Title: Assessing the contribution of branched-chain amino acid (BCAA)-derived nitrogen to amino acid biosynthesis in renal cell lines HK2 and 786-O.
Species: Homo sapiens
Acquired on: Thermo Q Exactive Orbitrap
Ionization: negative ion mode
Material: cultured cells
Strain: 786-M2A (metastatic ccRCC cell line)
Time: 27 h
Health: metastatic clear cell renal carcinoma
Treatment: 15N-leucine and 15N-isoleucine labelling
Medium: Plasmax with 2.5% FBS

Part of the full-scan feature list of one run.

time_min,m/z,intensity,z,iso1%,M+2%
9.99,292.058,1.1e5,-,-,-
10.01,142.917,1.4e5,-,-,-
10.01,145.078,1.4e5,-,-,-
10.01,378.972,9.4e4,-,-,-
10.01,105.055,5.5e4,-,-,-
10.03,322.113,3.3e5,-,-,-
10.03,385.146,2.9e5,1,21,-
10.03,320.026,2.0e5,-,-,-
10.03,403.555,1.8e5,2,47,-
10.03,239.077,1.3e5,-,-,-
10.03,300.131,8.2e4,-,-,-
10.03,86.025,7.5e4,-,-,-
10.03,463.040,7.2e4,-,-,-
10.03,402.164,5.4e4,-,-,-
10.03,145.013,5.2e4,-,-,-
10.03,503.145,5.1e4,-,-,-
10.03,172.970,5.1e4,-,-,-
10.06,103.999,4.9e5,-,-,-
10.06,146.059,2.8e5,-,-,-
10.06,291.130,1.8e5,-,-,-
10.06,125.035,1.8e5,-,-,-
10.06,357.076,1.6e5,-,-,-
10.06,325.124,1.6e5,-,-,-
10.06,335.094,1.5e5,-,-,-
10.06,397.068,1.0e5,-,-,-
10.06,213.185,7.1e4,-,-,-
10.06,481.163,5.1e4,-,-,-
10.08,136.891,4.7e5,-,-,-
10.08,134.865,4.2e5,-,-,-
10.08,183.082,2.9e5,-,-,-
10.08,287.051,2.1e5,-,-,-
10.08,265.147,1.4e5,-,-,-
10.08,321.023,1.3e5,-,-,-
10.08,203.020,1.1e5,-,-,-
10.08,311.168,9.1e4,-,-,-
10.08,107.025,8.8e4,-,-,-
10.08,305.175,8.0e4,-,-,-
10.08,378.993,7.3e4,-,-,-
10.10,397.004,3.4e5,1,21,-
10.10,168.043,2.1e5,-,-,-
10.10,229.043,1.7e5,-,-,-
10.10,101.072,1.1e5,-,-,-
10.10,227.128,5.2e4,-,-,-
10.12,299.097,7.2e5,1,7,-
10.12,230.039,7.1e5,-,-,-
10.12,113.035,4.3e5,-,-,-
10.12,114.019,3.3e5,-,-,-
10.12,145.080,1.8e5,-,-,-
10.12,201.019,1.2e5,-,-,-
10.12,145.045,1.1e5,-,-,-
10.12,157.050,8.2e4,-,-,-
10.12,129.038,6.7e4,-,-,-
10.12,168.047,6.7e4,-,-,-
10.12,75.009,6.6e4,-,-,-
10.12,145.074,5.2e4,-,-,-
10.14,90.971,8.4e5,-,-,-
10.14,207.036,2.6e5,-,-,-
10.14,273.007,2.1e5,-,-,-
10.14,153.028,1.7e5,-,-,-
10.14,143.915,1.1e5,-,-,-
10.14,285.081,8.6e4,-,-,-
10.14,258.920,5.4e4,-,-,-
10.14,300.093,5.3e4,-,-,-
10.16,132.043,4.1e5,-,-,-
10.16,305.011,3.5e5,-,-,-
10.16,76.970,3.3e5,-,-,-
10.16,145.068,1.8e5,-,-,-
10.16,313.000,1.3e5,-,-,-
10.16,308.097,6.3e4,-,-,-
10.18,102.056,4.4e5,-,-,-
10.18,134.894,3.6e5,-,-,-
10.18,249.055,1.2e5,-,-,-
10.18,95.025,6.3e4,-,-,-
10.18,382.988,6.1e4,-,-,-
10.18,231.042,5.9e4,-,-,-
10.20,216.023,1.7e5,-,-,-
10.20,166.957,1.0e5,-,-,-
10.20,192.911,1.0e5,-,-,-
10.20,120.045,8.2e4,-,-,-
10.22,128.035,5.2e5,-,-,-
10.24,146.965,3.4e5,-,-,-
10.24,80.917,2.0e5,-,-,-
10.24,155.071,7.7e4,-,-,-
10.24,418.964,6.0e4,-,-,-
10.24,370.868,5.3e4,-,-,-
10.26,156.943,2.0e5,-,-,-
10.29,116.928,8.2e5,-,-,-
10.29,105.936,6.5e5,-,-,-
10.29,174.954,4.7e5,-,-,-
10.29,194.868,2.6e5,-,-,-
10.29,155.946,1.4e5,-,-,-
10.29,188.939,1.1e5,-,-,-
10.29,206.949,6.3e4,-,-,-
10.31,173.957,7.1e5,1,16,-
10.31,272.883,4.3e5,-,-,-
10.31,228.931,2.6e5,-,-,-
10.31,233.924,2.4e5,-,-,-
10.31,234.921,1.9e5,-,-,-
10.31,184.967,1.8e5,-,-,-
10.31,294.903,1.1e5,-,-,-
